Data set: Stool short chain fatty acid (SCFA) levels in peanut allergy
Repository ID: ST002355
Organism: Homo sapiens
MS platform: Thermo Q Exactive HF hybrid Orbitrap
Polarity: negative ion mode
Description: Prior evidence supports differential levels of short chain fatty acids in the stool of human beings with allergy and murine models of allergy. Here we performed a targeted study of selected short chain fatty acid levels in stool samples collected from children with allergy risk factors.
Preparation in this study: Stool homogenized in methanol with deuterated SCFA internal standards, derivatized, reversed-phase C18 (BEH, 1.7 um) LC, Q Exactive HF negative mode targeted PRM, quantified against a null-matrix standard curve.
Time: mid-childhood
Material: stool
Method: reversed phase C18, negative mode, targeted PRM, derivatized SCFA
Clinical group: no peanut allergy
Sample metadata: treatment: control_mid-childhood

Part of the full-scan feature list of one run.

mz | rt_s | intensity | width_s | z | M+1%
184.918 | 353 | 4.8e3 | 8 | - | -
437.849 | 353 | 1.6e4 | 65 | - | -
199.899 | 353 | 1.3e4 | 8 | - | -
216.966 | 353 | 6.1e3 | 12 | - | -
295.882 | 353 | 5.1e3 | 6 | - | -
368.085 | 353 | 5.1e3 | 2 | - | -
444.892 | 353 | 5.2e3 | 2 | - | -
222.984 | 353 | 5.1e3 | 3 | - | -
421.843 | 353 | 4.8e3 | 4 | - | -
351.095 | 354 | 9.6e3 | 3 | - | -
166.014 | 354 | 7.7e3 | 4 | - | -
305.090 | 354 | 6.2e3 | 2 | - | -
365.903 | 354 | 5.1e3 | 4 | - | -
252.099 | 354 | 2.2e4 | 3 | - | -
355.856 | 354 | 7.2e3 | 14 | - | -
272.944 | 354 | 7.1e3 | 14 | - | -
315.095 | 354 | 5.2e3 | 2 | - | -
174.997 | 354 | 2.6e4 | 23 | - | -
156.894 | 354 | 9.1e3 | 61 | - | -
286.913 | 354 | 8.1e3 | 8 | - | -
290.874 | 354 | 6.7e3 | 34 | - | -
267.887 | 354 | 6.4e3 | 6 | - | -
441.893 | 354 | 5.1e3 | 2 | - | -
377.858 | 354 | 4.9e3 | 7 | - | -
245.161 | 354 | 9.7e3 | 34 | - | -
469.913 | 354 | 7.2e3 | 63 | - | -
278.971 | 354 | 7.2e3 | 58 | - | -
366.888 | 354 | 6.4e3 | 15 | - | -
453.927 | 354 | 5.8e3 | 2 | - | -
160.841 | 354 | 5.5e3 | 5 | - | -
411.882 | 354 | 5.4e3 | 3 | - | -
204.937 | 354 | 5.0e3 | 7 | - | -
168.923 | 355 | 7.0e3 | 6 | - | -
236.912 | 355 | 5.5e3 | 6 | - | -
423.844 | 355 | 5.5e3 | 3 | - | -
316.906 | 355 | 9.9e3 | 36 | - | -
400.910 | 355 | 8.0e3 | 6 | - | -
180.813 | 355 | 6.8e3 | 9 | - | -
443.832 | 355 | 5.7e3 | 18 | - | -
166.014 | 355 | 5.1e3 | 2 | - | -
292.106 | 355 | 1.1e4 | 6 | - | -
196.947 | 355 | 9.6e3 | 22 | - | -
392.870 | 355 | 7.5e3 | 47 | - | -
356.924 | 355 | 6.1e3 | 8 | - | -
244.888 | 355 | 5.9e3 | 12 | - | -
377.844 | 355 | 5.1e3 | 21 | - | -
365.889 | 356 | 1.2e4 | 9 | - | -
174.933 | 356 | 4.8e3 | 2 | - | -
224.913 | 356 | 7.4e3 | 40 | - | -
332.932 | 356 | 7.1e3 | 5 | - | -
235.962 | 356 | 5.7e3 | 6 | - | -
384.863 | 356 | 5.5e3 | 16 | - | -
460.857 | 356 | 4.9e3 | 3 | - | -
270.949 | 356 | 6.9e3 | 55 | - | -
193.932 | 356 | 5.5e3 | 23 | - | -
409.077 | 357 | 7.0e3 | 3 | - | -
303.932 | 357 | 6.0e3 | 9 | - | -
369.861 | 357 | 1.3e4 | 65 | - | -
424.819 | 357 | 9.1e3 | 34 | - | -
291.865 | 357 | 5.6e3 | 8 | - | -
267.848 | 357 | 5.4e3 | 5 | - | -
266.990 | 357 | 4.8e3 | 6 | - | -
337.079 | 357 | 2.4e4 | 3 | - | -
346.116 | 357 | 8.0e3 | 4 | - | -
404.085 | 357 | 7.0e3 | 3 | - | -
256.937 | 357 | 6.1e3 | 10 | - | -
192.932 | 357 | 5.2e3 | 7 | - | -
387.095 | 358 | 1.3e4 | 4 | - | -
416.242 | 358 | 7.7e3 | 3 | - | -
216.937 | 358 | 5.8e3 | 4 | - | -
405.067 | 358 | 5.1e3 | 2 | - | -
291.074 | 358 | 2.9e4 | 3 | - | -
200.997 | 358 | 2.6e4 | 5 | - | -
354.070 | 358 | 1.9e4 | 3 | - | -
250.047 | 358 | 1.9e4 | 4 | - | -
199.939 | 358 | 8.2e3 | 38 | - | -
301.031 | 358 | 6.5e3 | 62 | - | -
377.066 | 358 | 5.8e3 | 1 | - | -
182.921 | 359 | 1.0e4 | 1 | - | -
365.903 | 359 | 4.9e3 | 4 | - | -
186.933 | 359 | 4.8e3 | 6 | - | -
293.885 | 359 | 1.4e4 | 63 | - | -
184.889 | 359 | 7.4e3 | 24 | - | -
156.987 | 359 | 6.1e3 | 4 | - | -
369.922 | 359 | 5.1e3 | 5 | - | -
421.843 | 359 | 5.8e3 | 13 | - | -
308.089 | 360 | 1.1e4 | 4 | - | -
416.847 | 360 | 4.8e3 | 5 | - | -
220.913 | 360 | 4.8e3 | 11 | - | -
293.126 | 360 | 1.5e4 | 4 | - | -
411.855 | 360 | 6.0e3 | 29 | - | -
356.122 | 360 | 8.7e3 | 3 | - | -
181.017 | 360 | 7.7e3 | 4 | - | -
235.992 | 360 | 7.0e3 | 4 | - | -
194.966 | 360 | 5.3e3 | 5 | - | -
284.089 | 360 | 1.3e4 | 4 | - | -
166.943 | 360 | 6.8e3 | 38 | - | -
276.922 | 360 | 6.4e3 | 13 | - | -
182.921 | 361 | 1.5e4 | 5 | - | -
199.899 | 361 | 9.5e3 | 3 | - | -
158.014 | 361 | 5.9e3 | 7 | - | -
274.961 | 361 | 5.6e3 | 15 | - | -
248.891 | 361 | 5.5e3 | 9 | - | -
184.950 | 361 | 5.4e3 | 14 | - | -
199.921 | 361 | 5.1e3 | 4 | - | -
284.932 | 361 | 4.9e3 | 5 | - | -
187.873 | 361 | 4.8e3 | 2 | - | -
180.929 | 361 | 1.2e4 | 9 | - | -
333.895 | 361 | 7.2e3 | 11 | - | -
356.924 | 361 | 5.2e3 | 3 | - | -
225.062 | 361 | 5.0e3 | 6 | - | -
335.100 | 361 | 8.9e3 | 2 | - | -
222.906 | 361 | 5.7e3 | 10 | - | -
320.066 | 361 | 5.2e3 | 2 | - | -
185.916 | 361 | 5.2e3 | 4 | - | -
266.990 | 361 | 5.1e3 | 6 | - | -
348.860 | 361 | 5.0e3 | 4 | - | -
216.937 | 361 | 5.0e3 | 2 | - | -
468.897 | 361 | 4.9e3 | 7 | - | -
174.914 | 362 | 2.6e4 | 11 | - | -
282.950 | 362 | 1.5e4 | 21 | - | -
235.861 | 362 | 1.2e4 | 9 | - | -
166.014 | 362 | 6.7e3 | 6 | - | -
367.101 | 362 | 6.1e3 | 2 | - | -
180.923 | 362 | 3.2e4 | 62 | - | -
294.985 | 362 | 1.5e4 | 65 | - | -
181.917 | 362 | 1.2e4 | 34 | - | -
228.903 | 362 | 9.8e3 | 64 | - | -
267.887 | 362 | 6.7e3 | 15 | - | -
207.877 | 362 | 6.6e3 | 13 | - | -
267.848 | 362 | 6.2e3 | 8 | - | -
240.903 | 362 | 5.0e3 | 4 | - | -
387.876 | 362 | 4.9e3 | 2 | - | -
357.085 | 362 | 1.4e4 | 3 | - | -
336.168 | 362 | 1.1e4 | 3 | - | -
343.894 | 362 | 6.8e3 | 44 | - | -
198.922 | 362 | 6.0e3 | 13 | - | -
236.912 | 362 | 5.9e3 | 6 | - | -
165.930 | 362 | 5.8e3 | 3 | - | -
377.858 | 362 | 5.5e3 | 10 | - | -
271.924 | 362 | 5.2e3 | 2 | - | -
276.980 | 362 | 5.7e3 | 10 | - | -
162.838 | 362 | 5.6e3 | 9 | - | -
324.908 | 363 | 5.9e3 | 15 | - | -
434.873 | 363 | 5.1e3 | 13 | - | -
308.053 | 363 | 8.4e3 | 3 | - | -
433.837 | 363 | 5.0e3 | 2 | - | -
199.899 | 363 | 1.2e4 | 5 | - | -
264.910 | 363 | 5.8e3 | 13 | - | -
177.952 | 363 | 5.4e3 | 12 | - | -
192.932 | 363 | 5.0e3 | 5 | - | -
385.868 | 363 | 4.8e3 | 3 | - | -
222.886 | 364 | 7.4e3 | 62 | - | -
156.915 | 364 | 6.1e3 | 31 | - | -
199.058 | 364 | 5.8e3 | 22 | - | -
207.976 | 364 | 5.4e3 | 13 | - | -
154.946 | 364 | 4.9e3 | 7 | - | -
250.145 | 364 | 1.3e4 | 64 | - | -
277.914 | 364 | 1.2e4 | 64 | - | -
229.937 | 364 | 8.4e3 | 26 | - | -
317.892 | 364 | 7.3e3 | 24 | - | -
259.920 | 364 | 5.9e3 | 11 | - | -
216.966 | 364 | 6.8e3 | 34 | - | -
354.896 | 364 | 6.1e3 | 4 | - | -
187.873 | 364 | 6.1e3 | 4 | - | -
280.939 | 364 | 5.7e3 | 4 | - | -
220.913 | 364 | 5.6e3 | 9 | - | -
158.014 | 364 | 5.8e3 | 6 | - | -
240.925 | 364 | 5.5e3 | 4 | - | -
276.922 | 364 | 5.3e3 | 3 | - | -
295.882 | 364 | 4.8e3 | 6 | - | -
322.152 | 365 | 2.1e4 | 2 | - | -
180.812 | 365 | 9.4e3 | 11 | - | -
215.010 | 365 | 2.5e4 | 4 | - | -
362.184 | 365 | 1.5e4 | 3 | - | -
240.994 | 365 | 1.0e4 | 3 | - | -
242.875 | 365 | 7.8e3 | 21 | - | -
292.871 | 365 | 6.3e3 | 12 | - | -
185.916 | 365 | 5.9e3 | 4 | - | -
248.910 | 365 | 5.4e3 | 39 | - | -
197.043 | 365 | 5.2e3 | 2 | - | -
444.892 | 365 | 5.0e3 | 3 | - | -
166.014 | 365 | 6.7e3 | 18 | - | -
298.888 | 365 | 6.0e3 | 34 | - | -
179.981 | 365 | 5.1e3 | 2 | - | -
453.927 | 365 | 5.0e3 | 14 | - | -
160.915 | 365 | 4.8e3 | 4 | - | -
334.066 | 366 | 1.4e4 | 3 | - | -
261.135 | 366 | 7.5e3 | 25 | - | -
204.937 | 366 | 6.6e3 | 10 | - | -
323.939 | 366 | 5.5e3 | 12 | - | -
303.932 | 366 | 4.8e3 | 7 | - | -
182.921 | 366 | 1.3e4 | 5 | - | -
307.105 | 366 | 1.0e4 | 2 | - | -
153.996 | 366 | 1.3e4 | 4 | - | -
180.813 | 366 | 5.5e3 | 3 | - | -
277.094 | 366 | 5.4e3 | 6 | - | -
365.903 | 366 | 5.1e3 | 9 | - | -
330.899 | 367 | 2.0e4 | 66 | - | -
291.074 | 367 | 1.0e4 | 2 | - | -
